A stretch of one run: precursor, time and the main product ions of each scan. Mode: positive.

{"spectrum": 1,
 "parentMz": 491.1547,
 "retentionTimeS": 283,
 "mz": [475.1011, 334.0960, 267.0552, 215.0224, 197.0125, 179.0008, 160.9922, 150.0663, 149.0571, 132.1050, 131.0861, 106.0361, 105.0331, 85.0273],
 "intensity": [8, 100, 7, 14, 6, 5, 12, 6, 12, 6, 8, 5, 29, 7]}

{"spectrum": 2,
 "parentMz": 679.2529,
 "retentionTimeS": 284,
 "mz": [635.1943, 619.2235, 367.1523, 366.1434, 365.1374, 338.1115, 337.1056, 227.1267, 214.9184, 197.0164, 179.0038, 173.0921, 149.0594, 105.0331],
 "intensity": [9, 13, 7, 20, 100, 20, 65, 6, 6, 5, 11, 6, 8, 6]}

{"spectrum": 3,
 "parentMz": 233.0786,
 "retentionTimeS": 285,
 "mz": [233.0816, 217.1567, 211.8033, 209.0365, 197.0152, 174.1571, 173.1579, 169.9485, 160.0593, 157.0225, 152.9902, 143.9934, 126.0522, 83.0483],
 "intensity": [100, 5, 5, 3, 12, 7, 8, 4, 9, 7, 5, 10, 8, 14]}

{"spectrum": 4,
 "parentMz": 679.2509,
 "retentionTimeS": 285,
 "mz": [677.3721, 637.1887, 619.2159, 373.2344, 366.1428, 365.1370, 338.1105, 337.1047, 285.0721, 215.0218, 161.1139, 160.9913, 149.0589, 82.0499],
 "intensity": [5, 5, 6, 5, 26, 100, 11, 56, 5, 6, 5, 5, 5, 5]}

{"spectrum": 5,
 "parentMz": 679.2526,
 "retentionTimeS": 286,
 "mz": [620.2307, 619.2177, 371.0470, 366.1396, 365.1345, 338.1094, 337.1054, 290.9182, 179.0050, 164.0814, 163.1155, 160.9926, 149.0579, 81.0686],
 "intensity": [5, 4, 6, 19, 100, 7, 60, 4, 5, 4, 4, 5, 13, 4]}

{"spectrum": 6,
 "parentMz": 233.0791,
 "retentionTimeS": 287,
 "mz": [233.0815, 204.1669, 179.1319, 179.0088, 173.1562, 171.0278, 160.9891, 158.0987, 157.0204, 153.0260, 125.9847, 105.0338, 85.9619, 84.9585],
 "intensity": [100, 7, 8, 11, 23, 10, 9, 10, 11, 8, 12, 16, 11, 22]}

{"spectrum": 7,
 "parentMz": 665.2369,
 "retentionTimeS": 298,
 "mz": [663.3239, 603.9576, 529.2623, 424.6521, 352.1257, 351.1834, 351.1225, 351.0736, 338.1077, 337.1071, 271.1311, 166.0916, 149.0594, 85.1037],
 "intensity": [9, 8, 8, 7, 34, 11, 100, 11, 25, 97, 6, 6, 6, 7]}

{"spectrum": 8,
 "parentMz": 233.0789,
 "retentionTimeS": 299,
 "mz": [233.0809, 218.0720, 194.0405, 191.1828, 167.9559, 157.0502, 150.9460, 134.9024, 133.0622, 128.9848, 121.0987, 118.9633, 117.0028, 84.9573],
 "intensity": [100, 8, 6, 6, 7, 7, 6, 8, 8, 10, 6, 6, 6, 9]}

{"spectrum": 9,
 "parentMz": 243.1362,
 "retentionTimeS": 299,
 "mz": [243.1392, 213.1102, 197.1269, 192.0675, 174.1378, 174.0037, 159.0398, 152.9326, 138.0566, 121.0631, 98.9766, 97.9673, 85.1063, 84.9600],
 "intensity": [100, 14, 11, 9, 12, 15, 15, 9, 15, 11, 10, 10, 14, 15]}

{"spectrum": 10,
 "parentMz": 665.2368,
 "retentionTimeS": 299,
 "mz": [604.6408, 561.6686, 442.6520, 352.1213, 351.1216, 339.1130, 338.1081, 337.1071, 337.0022, 284.1301, 209.1298, 149.0621, 135.1236, 89.0585],
 "intensity": [4, 4, 4, 18, 100, 3, 24, 80, 5, 3, 6, 4, 4, 8]}

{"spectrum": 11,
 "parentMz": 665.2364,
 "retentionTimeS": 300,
 "mz": [513.9602, 406.2703, 353.1332, 352.1235, 351.1223, 338.1068, 337.1053, 337.0418, 268.9984, 247.9621, 225.1590, 220.0839, 146.0951, 89.0601],
 "intensity": [4, 4, 4, 18, 100, 6, 76, 5, 4, 4, 4, 4, 4, 4]}

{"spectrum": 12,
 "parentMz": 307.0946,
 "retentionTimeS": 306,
 "mz": [307.0985, 301.0663, 283.1145, 283.0284, 253.2233, 214.1221, 191.1091, 179.1125, 165.0928, 163.9897, 163.0763, 149.0601, 146.1029, 105.0347],
 "intensity": [100, 9, 11, 14, 8, 8, 8, 9, 17, 8, 70, 12, 9, 12]}

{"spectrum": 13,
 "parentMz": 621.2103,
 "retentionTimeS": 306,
 "mz": [619.3910, 619.3425, 348.3223, 338.1201, 337.1046, 274.9306, 267.9370, 245.9396, 243.9148, 232.9184, 227.9140, 205.1217, 123.0833, 118.0771],
 "intensity": [6, 8, 6, 16, 100, 7, 7, 6, 5, 7, 5, 6, 5, 5]}

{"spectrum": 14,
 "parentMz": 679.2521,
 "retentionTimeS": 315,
 "mz": [366.1401, 365.1373, 338.1107, 337.1053],
 "intensity": [11, 53, 18, 100]}

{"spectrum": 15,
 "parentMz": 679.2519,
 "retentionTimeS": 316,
 "mz": [367.1473, 366.1446, 365.1356, 338.1069, 337.1067, 184.0768],
 "intensity": [4, 14, 58, 24, 100, 4]}

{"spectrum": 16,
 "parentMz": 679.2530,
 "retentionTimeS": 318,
 "mz": [676.4038, 667.9457, 367.1406, 366.1415, 365.1371, 338.1057, 337.1064, 337.0739, 290.1842, 229.0910, 179.0049, 160.9924, 155.1081, 133.0883],
 "intensity": [7, 5, 7, 5, 66, 11, 100, 10, 5, 5, 6, 7, 6, 5]}

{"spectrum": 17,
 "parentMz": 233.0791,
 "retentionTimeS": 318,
 "mz": [233.0818, 215.0235, 209.1288, 209.0728, 207.0260, 179.0045, 151.0248, 139.8876, 137.1311, 133.1006, 125.0985, 117.0023, 105.0323, 91.0525],
 "intensity": [100, 20, 8, 11, 7, 6, 6, 6, 7, 5, 8, 6, 29, 7]}

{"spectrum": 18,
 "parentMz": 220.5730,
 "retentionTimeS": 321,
 "mz": [215.0245, 212.9890, 209.0566, 198.0206, 197.0114, 179.0038, 172.9546, 164.9885, 164.9612, 145.0604, 106.0368, 105.0344, 82.9583, 77.0372],
 "intensity": [13, 5, 14, 5, 24, 8, 5, 6, 8, 6, 15, 100, 6, 7]}

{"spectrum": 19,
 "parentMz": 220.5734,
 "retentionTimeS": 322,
 "mz": [217.0252, 215.0250, 209.0648, 204.9667, 204.1097, 197.0151, 180.0039, 179.0002, 160.9884, 132.9772, 116.9985, 110.9515, 105.0329, 77.0375],
 "intensity": [4, 24, 7, 6, 8, 21, 5, 17, 14, 8, 5, 4, 100, 6]}

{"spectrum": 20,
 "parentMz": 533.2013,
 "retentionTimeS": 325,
 "mz": [521.1531, 504.1467, 503.1378, 399.1122, 363.1333, 362.1281, 301.1098, 215.0222, 197.0114, 179.0011, 164.0804, 163.0753, 160.9915, 105.0329],
 "intensity": [5, 5, 15, 4, 11, 100, 17, 8, 7, 11, 5, 38, 13, 58]}

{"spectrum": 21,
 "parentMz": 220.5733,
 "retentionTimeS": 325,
 "mz": [215.0244, 197.0123, 194.9823, 179.0011, 163.0760, 160.9903, 157.0465, 134.9759, 106.0355, 105.0333, 95.0482, 81.0314, 78.0397, 77.0367],
 "intensity": [22, 22, 5, 31, 12, 19, 4, 5, 8, 100, 5, 4, 6, 16]}

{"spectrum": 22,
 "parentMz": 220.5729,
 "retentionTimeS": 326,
 "mz": [215.0213, 209.0659, 209.0173, 197.0116, 187.1468, 182.9745, 179.0013, 163.0757, 160.9924, 131.0892, 105.0331, 100.9882, 81.0319, 77.0380],
 "intensity": [13, 8, 6, 24, 4, 6, 19, 15, 20, 4, 100, 3, 7, 11]}

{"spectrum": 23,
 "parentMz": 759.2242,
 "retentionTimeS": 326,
 "mz": [438.0886, 437.0882, 436.0905, 435.0911, 417.0778, 399.1115, 381.1021, 319.0510, 215.0243, 197.0119, 179.0009, 163.0751, 160.9912, 105.0331],
 "intensity": [7, 25, 17, 100, 11, 30, 11, 11, 12, 24, 16, 17, 31, 17]}

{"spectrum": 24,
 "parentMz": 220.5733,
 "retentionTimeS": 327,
 "mz": [218.0794, 215.0294, 212.9856, 209.0644, 197.0131, 179.0025, 165.9683, 163.0754, 160.9899, 117.0009, 106.0367, 105.0334, 79.0559, 77.0377],
 "intensity": [6, 13, 4, 4, 40, 14, 6, 17, 7, 7, 11, 100, 4, 15]}

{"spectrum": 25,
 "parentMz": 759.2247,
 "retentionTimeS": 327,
 "mz": [437.0863, 436.0918, 435.0885, 417.0829, 399.1161, 381.1005, 319.0489, 301.0410, 215.0217, 197.0121, 179.0018, 163.0747, 160.9916, 105.0328],
 "intensity": [22, 24, 100, 14, 22, 11, 7, 7, 13, 21, 20, 15, 18, 7]}

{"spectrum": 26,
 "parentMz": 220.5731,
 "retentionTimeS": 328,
 "mz": [218.0755, 216.0263, 215.0245, 209.0305, 198.0166, 197.0137, 179.0015, 163.0737, 160.9932, 152.0675, 106.0321, 105.0334, 81.0327, 77.0390],
 "intensity": [6, 6, 20, 5, 7, 25, 23, 17, 23, 4, 4, 100, 11, 7]}

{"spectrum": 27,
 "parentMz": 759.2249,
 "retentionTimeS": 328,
 "mz": [438.0927, 437.0877, 436.0941, 435.0896, 417.0763, 399.1131, 381.0991, 319.0502, 215.0242, 197.0118, 179.0012, 163.0775, 160.9915, 105.0328],
 "intensity": [5, 22, 13, 100, 18, 20, 9, 6, 11, 17, 15, 13, 19, 7]}

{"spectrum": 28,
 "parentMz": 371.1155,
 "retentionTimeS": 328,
 "mz": [369.1823, 313.0482, 311.0625, 299.1114, 297.0418, 234.0374, 163.0748, 163.0517, 153.9937, 145.0676, 106.0379, 105.0330, 95.0482, 77.0378],
 "intensity": [5, 6, 7, 5, 6, 5, 52, 9, 9, 6, 5, 100, 5, 20]}

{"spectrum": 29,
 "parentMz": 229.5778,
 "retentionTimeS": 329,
 "mz": [218.0768, 215.0224, 209.0667, 199.0173, 198.0143, 197.0109, 191.0613, 178.9997, 163.0774, 160.9916, 106.0370, 105.0333, 77.0379],
 "intensity": [6, 21, 13, 4, 4, 22, 3, 12, 8, 17, 7, 100, 6]}

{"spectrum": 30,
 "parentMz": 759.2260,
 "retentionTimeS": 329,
 "mz": [437.0872, 436.0898, 435.0886, 417.0791, 400.1131, 399.1122, 381.1089, 197.0121, 179.0016, 163.0749, 160.9927, 133.0871, 105.0317, 89.0587],
 "intensity": [35, 21, 100, 14, 8, 19, 8, 15, 27, 8, 19, 11, 9, 7]}

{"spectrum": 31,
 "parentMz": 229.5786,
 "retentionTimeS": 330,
 "mz": [215.0216, 209.0682, 197.0123, 179.0034, 163.0502, 160.9933, 131.0043, 128.9753, 116.0797, 115.9686, 105.0324, 97.0981, 85.0632, 77.0353],
 "intensity": [40, 9, 33, 24, 10, 21, 8, 9, 9, 11, 100, 11, 11, 9]}

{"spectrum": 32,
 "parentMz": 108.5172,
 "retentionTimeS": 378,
 "mz": [98.0141, 96.0106, 90.9090, 88.0022, 87.0038, 78.9954],
 "intensity": [41, 42, 13, 16, 100, 12]}

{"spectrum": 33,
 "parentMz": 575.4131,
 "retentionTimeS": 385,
 "mz": [575.4125, 365.1596, 365.1382, 353.1540, 337.1024, 303.1902, 267.1653, 235.1510, 223.1004, 192.9598, 165.0950, 136.0545, 89.0524, 87.0411],
 "intensity": [100, 2, 2, 2, 3, 2, 2, 2, 2, 2, 2, 2, 2, 2]}

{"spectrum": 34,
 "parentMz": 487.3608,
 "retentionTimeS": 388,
 "mz": [487.3628, 485.3623, 485.1148, 272.7675, 187.0257, 164.0781, 163.1466, 161.0954, 147.1085, 135.0430, 133.0991, 117.0062, 114.9571, 95.0830],
 "intensity": [100, 3, 17, 3, 3, 4, 4, 3, 4, 4, 4, 4, 5, 4]}

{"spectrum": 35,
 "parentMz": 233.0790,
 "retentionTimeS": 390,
 "mz": [233.0807, 197.1280, 188.0924, 179.0054, 171.9347, 169.0192, 168.9510, 163.0295, 116.0800, 105.0292],
 "intensity": [100, 11, 7, 6, 7, 7, 11, 6, 12, 11]}

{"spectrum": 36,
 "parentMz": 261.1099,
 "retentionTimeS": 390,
 "mz": [261.1133, 251.1594, 243.0572, 233.0262, 232.9996, 191.9610, 164.1194, 156.1054, 146.0938, 139.9187, 134.9783, 133.9749, 109.0741, 105.0664],
 "intensity": [100, 11, 9, 11, 7, 12, 8, 10, 10, 12, 10, 10, 10, 8]}

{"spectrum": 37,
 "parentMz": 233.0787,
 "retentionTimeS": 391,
 "mz": [233.0788, 221.1521, 220.1309, 212.9599, 178.9965, 167.0166, 159.0860, 146.9844, 137.9719, 125.9645, 119.0554, 117.9566, 101.1184, 77.0286],
 "intensity": [100, 9, 9, 9, 11, 10, 12, 9, 10, 9, 9, 9, 13, 9]}

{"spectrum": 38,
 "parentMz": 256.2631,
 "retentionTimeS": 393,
 "mz": [256.2659, 239.2115, 237.1121, 228.1421, 200.1996, 192.8752, 175.1015, 171.0772, 168.9169, 139.0759, 123.0811, 116.9690, 102.0923, 101.0922],
 "intensity": [100, 14, 18, 15, 10, 15, 12, 14, 20, 21, 13, 17, 10, 20]}

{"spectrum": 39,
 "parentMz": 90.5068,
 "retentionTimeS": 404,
 "mz": [88.0273, 88.0057, 87.0045],
 "intensity": [100, 81, 90]}

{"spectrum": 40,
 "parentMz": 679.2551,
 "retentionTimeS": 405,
 "mz": [677.4928, 598.2697, 421.6874, 366.1393, 365.1400, 347.1632, 337.0980, 294.7856, 254.1519, 187.1164, 187.0046, 149.0353, 120.0821, 105.0783],
 "intensity": [55, 12, 11, 31, 100, 11, 18, 12, 9, 11, 10, 9, 10, 9]}

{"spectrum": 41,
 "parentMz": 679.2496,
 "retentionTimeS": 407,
 "mz": [677.4686, 404.2597, 394.2209, 366.1411, 365.2673, 365.1429, 339.1217, 338.1102, 337.1038, 249.0168, 244.0279, 239.1180, 153.9923, 123.0783],
 "intensity": [42, 18, 18, 24, 15, 100, 22, 30, 88, 15, 15, 18, 17, 15]}

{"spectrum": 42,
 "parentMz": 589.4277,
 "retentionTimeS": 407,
 "mz": [589.4278, 587.5705, 566.2967, 531.2432, 427.3505, 373.1779, 307.2596, 291.0682, 285.0287, 277.1892, 263.2357, 220.9231, 187.1117, 81.0671],
 "intensity": [100, 6, 6, 8, 6, 6, 9, 6, 6, 6, 5, 5, 7, 7]}

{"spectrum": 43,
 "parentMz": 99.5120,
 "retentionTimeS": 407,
 "mz": [98.0092, 97.0082, 92.9468, 89.0012, 88.0026, 79.0000],
 "intensity": [15, 100, 9, 23, 34, 12]}

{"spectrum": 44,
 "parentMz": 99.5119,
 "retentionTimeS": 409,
 "mz": [97.0093, 92.9997, 89.0028, 88.0040],
 "intensity": [100, 14, 13, 44]}

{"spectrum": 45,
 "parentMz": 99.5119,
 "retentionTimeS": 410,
 "mz": [98.0024, 97.0097, 96.0085, 90.0006, 89.0012, 88.0036, 79.9970],
 "intensity": [16, 100, 16, 13, 43, 96, 20]}

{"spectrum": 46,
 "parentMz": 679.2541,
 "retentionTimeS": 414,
 "mz": [677.4432, 612.2783, 603.1801, 553.0548, 366.1307, 365.1380, 359.1307, 338.1081, 337.1077, 279.2287, 279.1060, 204.1070, 137.0624, 121.0628],
 "intensity": [12, 9, 9, 9, 20, 100, 10, 9, 36, 10, 10, 9, 10, 16]}

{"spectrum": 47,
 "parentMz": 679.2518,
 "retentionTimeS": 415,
 "mz": [677.4549, 541.1146, 365.1350, 348.9153, 338.1086, 337.1062, 307.0914, 301.0722, 212.9711, 178.9954, 169.0824, 165.0112, 119.0828, 113.0601],
 "intensity": [8, 8, 100, 8, 20, 28, 10, 8, 9, 8, 10, 8, 8, 9]}

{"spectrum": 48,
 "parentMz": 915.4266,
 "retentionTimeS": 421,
 "mz": [789.9933, 602.3151, 601.3120, 545.2559, 321.9291, 319.9323, 315.0995, 259.0371, 250.9157, 247.9327, 238.9634, 229.9207, 227.9243, 185.9503],
 "intensity": [29, 36, 100, 13, 18, 13, 35, 14, 22, 38, 11, 50, 18, 14]}

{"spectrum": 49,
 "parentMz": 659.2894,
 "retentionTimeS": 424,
 "mz": [659.2897, 657.3822, 645.5417, 634.9620, 630.6438, 578.3470, 463.3086, 364.1857, 319.1535, 264.1683, 257.1942, 184.0754, 175.1361, 145.0620],
 "intensity": [100, 11, 10, 7, 7, 7, 7, 7, 9, 6, 7, 9, 7, 7]}

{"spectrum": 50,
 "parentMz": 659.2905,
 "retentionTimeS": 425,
 "mz": [659.2831, 530.7513, 345.1272, 280.9549, 248.1056, 247.8280, 211.1680, 200.0149, 195.1186, 159.1189, 157.0116, 153.1389, 132.1033, 122.1086],
 "intensity": [100, 16, 13, 13, 11, 13, 12, 12, 11, 13, 11, 14, 10, 15]}

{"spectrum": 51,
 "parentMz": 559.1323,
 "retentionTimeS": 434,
 "mz": [559.1356, 501.0666, 399.2987, 357.0672, 315.2712, 282.2727, 268.9957, 261.1123, 223.9523, 137.1028, 131.0977, 116.9847, 113.1260, 89.0579],
 "intensity": [100, 6, 5, 11, 4, 5, 5, 5, 5, 5, 5, 5, 4, 6]}

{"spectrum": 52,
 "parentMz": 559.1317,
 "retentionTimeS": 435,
 "mz": [559.1334, 357.0642, 355.0668, 321.9240, 319.1959, 300.0578, 287.0333, 285.0058, 227.0465, 225.0647, 209.0317, 207.0337, 121.1041, 75.0449],
 "intensity": [100, 5, 6, 5, 4, 4, 5, 5, 6, 6, 5, 5, 5, 4]}

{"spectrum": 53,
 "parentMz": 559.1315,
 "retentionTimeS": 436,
 "mz": [559.1312, 372.1151, 355.0765, 313.2756, 225.0536, 223.0652, 201.0481, 192.9995, 183.1161, 166.0400, 137.0087, 119.0828, 101.0574, 96.0438],
 "intensity": [100, 3, 3, 9, 4, 4, 3, 4, 5, 3, 3, 4, 4, 4]}

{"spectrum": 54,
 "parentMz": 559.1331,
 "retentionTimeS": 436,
 "mz": [559.1313, 494.8598, 458.3570, 427.1562, 416.3959, 371.1110, 358.0675, 357.0632, 340.0561, 313.2787, 252.9053, 223.0663, 222.8817, 123.0402],
 "intensity": [100, 5, 5, 8, 6, 6, 6, 5, 5, 6, 5, 7, 6, 6]}

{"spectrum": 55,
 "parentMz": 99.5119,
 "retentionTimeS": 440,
 "mz": [98.0066, 97.0096, 92.9477, 89.0016, 88.0042, 83.9974, 79.9952],
 "intensity": [42, 100, 7, 20, 74, 12, 4]}

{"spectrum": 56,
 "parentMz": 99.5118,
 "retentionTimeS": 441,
 "mz": [98.0054, 97.0091, 96.9214, 89.0021, 88.0035, 83.9971, 79.9965, 78.9980],
 "intensity": [21, 100, 12, 11, 100, 17, 9, 20]}

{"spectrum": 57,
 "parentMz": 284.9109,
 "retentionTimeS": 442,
 "mz": [263.8936, 261.8944, 236.8848, 233.9008, 230.8840, 220.8762, 220.8250, 215.8870, 194.8704, 164.1507, 139.1111, 115.9634, 109.0986, 81.0679],
 "intensity": [46, 100, 39, 51, 43, 41, 32, 32, 41, 33, 45, 86, 32, 34]}

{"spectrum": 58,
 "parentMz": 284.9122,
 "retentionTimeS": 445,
 "mz": [281.8850, 279.9053, 277.9028, 262.8948, 261.8954, 252.9150, 251.9170, 230.8662, 192.8732, 116.9730, 115.9620, 111.0802, 99.0833, 87.0317],
 "intensity": [16, 100, 17, 20, 52, 19, 21, 23, 42, 17, 34, 16, 21, 20]}

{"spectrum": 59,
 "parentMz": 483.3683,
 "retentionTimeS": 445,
 "mz": [483.3636, 314.2852, 247.0800, 239.2144, 239.1541, 207.1008, 189.1071, 181.0840, 171.0988, 165.1258, 141.0928, 113.1297, 109.1010, 79.0531],
 "intensity": [100, 17, 15, 17, 15, 18, 26, 15, 21, 15, 22, 15, 15, 15]}

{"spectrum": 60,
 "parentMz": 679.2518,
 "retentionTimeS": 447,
 "mz": [597.9628, 410.3419, 367.1534, 366.1333, 365.1433, 338.1118, 337.1070, 187.0295, 179.0704, 155.1401, 138.0197, 133.0835, 105.0333, 81.0725],
 "intensity": [16, 17, 19, 25, 73, 25, 100, 22, 16, 17, 21, 19, 14, 15]}

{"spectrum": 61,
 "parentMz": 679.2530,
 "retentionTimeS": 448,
 "mz": [677.4367, 497.9359, 391.2128, 367.1794, 366.1476, 365.1384, 337.1043, 292.0576, 255.1096, 250.8832, 195.0918, 185.1319, 162.9729, 133.9710],
 "intensity": [12, 12, 11, 12, 19, 100, 52, 10, 12, 9, 11, 10, 10, 9]}

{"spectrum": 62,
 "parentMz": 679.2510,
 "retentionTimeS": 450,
 "mz": [676.3846, 665.3010, 407.7473, 366.1431, 365.1368, 337.1044, 332.7436, 275.2007, 246.0462, 229.1918, 215.0295, 173.0872, 95.0847, 89.8592],
 "intensity": [11, 10, 14, 17, 100, 79, 10, 10, 11, 10, 11, 11, 19, 12]}

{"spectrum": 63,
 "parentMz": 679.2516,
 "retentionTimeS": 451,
 "mz": [636.0752, 507.3929, 405.3075, 378.7103, 365.1359, 351.1583, 338.1063, 337.1071, 238.0049, 192.0817, 187.1095, 184.9260, 177.1655, 149.0569],
 "intensity": [12, 11, 11, 12, 100, 11, 25, 30, 11, 12, 11, 14, 12, 13]}

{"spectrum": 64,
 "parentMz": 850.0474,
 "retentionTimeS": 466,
 "mz": [809.0215, 808.0073, 807.9171, 505.3572, 319.9334, 295.1929, 295.1195, 249.9039, 243.9422, 229.9194, 199.1688, 167.1036, 161.9525, 113.0618],
 "intensity": [19, 100, 16, 27, 18, 11, 11, 14, 13, 11, 11, 11, 16, 11]}

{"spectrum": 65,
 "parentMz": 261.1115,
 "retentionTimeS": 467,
 "mz": [261.1090, 257.9061, 256.8871, 236.8923, 233.9052, 218.9709, 217.8875, 190.9864, 171.0024, 162.0899, 119.9575, 118.9595, 115.9591, 92.0257],
 "intensity": [100, 14, 11, 9, 13, 11, 10, 10, 10, 11, 11, 10, 10, 11]}

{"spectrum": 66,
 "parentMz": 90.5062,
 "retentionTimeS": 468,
 "mz": [88.9999, 88.5050, 88.0031, 87.7513],
 "intensity": [24, 25, 100, 14]}

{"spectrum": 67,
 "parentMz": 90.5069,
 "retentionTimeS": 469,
 "mz": [89.0007, 88.0042, 78.9966, 77.9978],
 "intensity": [100, 49, 28, 57]}

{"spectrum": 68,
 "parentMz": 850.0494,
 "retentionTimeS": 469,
 "mz": [809.0061, 808.0105, 732.0609, 675.9828, 563.9742, 428.8310, 399.2188, 299.9262, 292.9215, 282.2714, 245.9350, 198.9692, 197.0089, 97.0675],
 "intensity": [24, 100, 14, 18, 14, 16, 14, 22, 13, 15, 19, 22, 17, 15]}

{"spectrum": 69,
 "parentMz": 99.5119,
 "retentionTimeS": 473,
 "mz": [98.0068, 97.0096, 89.0007, 88.0023, 84.0008, 78.9947],
 "intensity": [47, 100, 24, 83, 6, 13]}

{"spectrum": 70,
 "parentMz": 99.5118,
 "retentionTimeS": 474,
 "mz": [98.0085, 97.0092, 89.0014, 88.0036, 83.9971, 78.9986],
 "intensity": [48, 87, 35, 100, 11, 33]}

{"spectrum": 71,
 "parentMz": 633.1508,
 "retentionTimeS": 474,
 "mz": [633.1573, 630.1586, 431.0833, 373.0995, 357.0726, 286.0170, 285.1430, 267.9940, 225.0667, 225.0407, 224.0634, 223.0673, 207.0329, 133.0999],
 "intensity": [100, 5, 5, 14, 11, 10, 5, 5, 5, 6, 10, 10, 6, 5]}

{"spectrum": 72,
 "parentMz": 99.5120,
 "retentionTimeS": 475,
 "mz": [98.0060, 97.0097, 89.0031, 88.0049, 83.9983],
 "intensity": [8, 100, 7, 45, 11]}

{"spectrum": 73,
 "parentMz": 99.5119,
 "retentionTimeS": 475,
 "mz": [98.0062, 97.0088, 89.0018, 88.0038],
 "intensity": [26, 100, 15, 67]}

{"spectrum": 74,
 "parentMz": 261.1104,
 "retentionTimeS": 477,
 "mz": [261.1081, 251.9086, 249.8997, 236.8928, 233.9025, 230.8620, 205.0139, 202.8709, 192.9982, 147.0861, 131.0800, 118.9632, 116.9770, 92.9507],
 "intensity": [100, 20, 12, 11, 26, 12, 12, 9, 9, 12, 10, 13, 11, 10]}

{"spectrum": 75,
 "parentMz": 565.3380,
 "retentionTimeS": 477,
 "mz": [565.3423, 327.3412, 311.3198, 310.3110, 309.3263, 300.3093, 299.3072, 283.2774, 282.2791, 281.2989, 177.1643, 177.1305, 85.0297, 83.0889],
 "intensity": [100, 21, 59, 74, 24, 15, 73, 47, 76, 62, 15, 18, 14, 16]}

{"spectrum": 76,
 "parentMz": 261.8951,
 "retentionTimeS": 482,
 "mz": [251.9048, 243.8879, 233.9004, 219.8863, 210.0052, 193.8865, 189.0912, 188.9222, 151.1030, 149.0625, 140.0753, 135.9509, 116.9725, 112.0800],
 "intensity": [71, 100, 29, 93, 42, 31, 46, 36, 38, 29, 31, 35, 42, 31]}

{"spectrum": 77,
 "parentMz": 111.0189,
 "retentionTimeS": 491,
 "mz": [107.0104, 106.0151, 101.0129, 100.0110, 98.9981, 98.9629, 98.0075, 97.0091, 96.0084, 89.0021, 88.0040, 78.9990],
 "intensity": [5, 33, 5, 5, 5, 4, 23, 100, 6, 23, 73, 26]}

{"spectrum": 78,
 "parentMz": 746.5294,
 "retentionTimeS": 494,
 "mz": [744.8405, 738.4979, 679.4495, 563.3813, 389.2523, 313.2033, 215.1423, 186.1230, 175.1351, 157.0998, 117.0902, 101.0958, 99.0793, 81.0705],
 "intensity": [78, 41, 52, 41, 74, 51, 64, 52, 52, 100, 57, 41, 56, 42]}

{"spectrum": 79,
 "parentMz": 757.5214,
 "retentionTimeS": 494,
 "mz": [757.5178, 755.0579, 311.1854, 293.1932, 275.1225, 261.1180, 235.1603, 187.0129, 186.1275, 179.0772, 124.9992, 115.0726, 101.0922, 97.0631],
 "intensity": [100, 4, 4, 4, 4, 4, 3, 4, 5, 4, 3, 4, 4, 3]}

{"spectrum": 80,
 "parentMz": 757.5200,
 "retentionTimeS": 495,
 "mz": [757.5233, 755.8220, 657.4923, 628.2541, 587.2911, 474.3869, 447.2864, 336.2802, 315.1728, 303.1163, 273.1338, 215.1418, 186.1223, 117.0817],
 "intensity": [100, 4, 4, 4, 5, 4, 7, 5, 4, 4, 4, 4, 7, 4]}

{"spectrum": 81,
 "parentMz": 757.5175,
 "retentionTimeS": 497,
 "mz": [757.5200, 656.9449, 621.4151, 563.3977, 532.7028, 468.3079, 256.9113, 253.0995, 252.0642, 233.1739, 158.1233, 137.1088, 135.0757, 131.0807],
 "intensity": [100, 6, 7, 6, 4, 5, 4, 4, 5, 5, 4, 8, 4, 4]}

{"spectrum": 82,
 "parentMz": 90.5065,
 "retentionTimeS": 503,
 "mz": [88.0015],
 "intensity": [100]}

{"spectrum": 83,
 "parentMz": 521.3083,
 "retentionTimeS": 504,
 "mz": [521.3021, 519.4288, 473.9361, 448.2637, 365.7198, 319.1853, 312.8222, 239.0923, 190.9991, 178.9801, 175.1127, 175.0005, 133.0873, 85.0301],
 "intensity": [100, 17, 13, 13, 14, 12, 13, 16, 13, 15, 12, 14, 15, 21]}

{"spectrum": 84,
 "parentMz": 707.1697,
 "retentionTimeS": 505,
 "mz": [707.1722, 380.7662, 367.1626, 358.0657, 357.0677, 355.0763, 324.0070, 287.0096, 265.0231, 241.2227, 233.1674, 233.0818, 207.0296, 123.0833],
 "intensity": [100, 7, 7, 6, 9, 7, 8, 9, 9, 6, 6, 8, 7, 6]}

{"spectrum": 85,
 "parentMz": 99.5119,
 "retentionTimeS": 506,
 "mz": [98.0061, 97.0092, 92.9481, 89.0000, 88.0034, 87.1224, 79.0010],
 "intensity": [26, 100, 7, 15, 52, 6, 6]}

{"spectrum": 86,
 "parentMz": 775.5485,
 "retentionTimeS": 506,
 "mz": [737.5062, 693.9859, 679.4586, 621.4175, 563.3771, 505.3376, 447.2931, 389.2535, 331.2116, 215.1454, 186.1221, 175.1347, 157.1062, 99.0789],
 "intensity": [42, 54, 78, 46, 47, 86, 100, 83, 47, 41, 43, 41, 65, 46]}

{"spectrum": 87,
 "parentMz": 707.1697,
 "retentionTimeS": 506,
 "mz": [707.1735, 357.0669, 355.0775, 319.1857, 299.0673, 287.0074, 283.0427, 266.9932, 226.0512, 225.0430, 223.1418, 207.0283, 169.0571, 123.0813],
 "intensity": [100, 10, 16, 10, 10, 15, 10, 9, 12, 17, 11, 10, 9, 11]}

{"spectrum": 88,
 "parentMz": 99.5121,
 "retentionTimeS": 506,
 "mz": [98.0045, 97.0085, 96.0113, 91.0065, 89.0014, 88.0047, 78.9977],
 "intensity": [15, 100, 4, 5, 10, 35, 7]}

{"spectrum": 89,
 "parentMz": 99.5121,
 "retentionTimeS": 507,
 "mz": [98.0067, 97.9498, 97.0096, 89.0009, 88.0044, 83.9946, 79.0009],
 "intensity": [60, 5, 100, 25, 85, 9, 9]}

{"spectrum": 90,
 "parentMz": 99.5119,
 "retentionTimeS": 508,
 "mz": [98.0066, 97.0093, 94.9459, 93.0027, 88.0037, 82.9372, 78.9984],
 "intensity": [8, 100, 6, 9, 31, 7, 7]}

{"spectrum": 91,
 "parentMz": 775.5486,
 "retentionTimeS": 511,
 "mz": [737.5074, 693.9955, 680.4587, 563.3765, 505.3304, 447.2920, 389.2507, 244.1720, 215.1492, 186.1244, 157.1231, 157.0982, 117.0915, 81.0305],
 "intensity": [43, 47, 45, 75, 86, 46, 49, 40, 49, 73, 39, 41, 100, 65]}

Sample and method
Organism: Homo sapiens
Acquired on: maXis
Preparation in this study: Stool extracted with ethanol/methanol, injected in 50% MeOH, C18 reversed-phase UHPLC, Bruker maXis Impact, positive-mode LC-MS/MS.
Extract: ethanol extraction
Material: stool
Recent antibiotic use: <1 month
Data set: CMI - UVA Fecal Metabolomics 10.11.2018
Keywords: CMI, GNPS, Fecal, Metabolomics
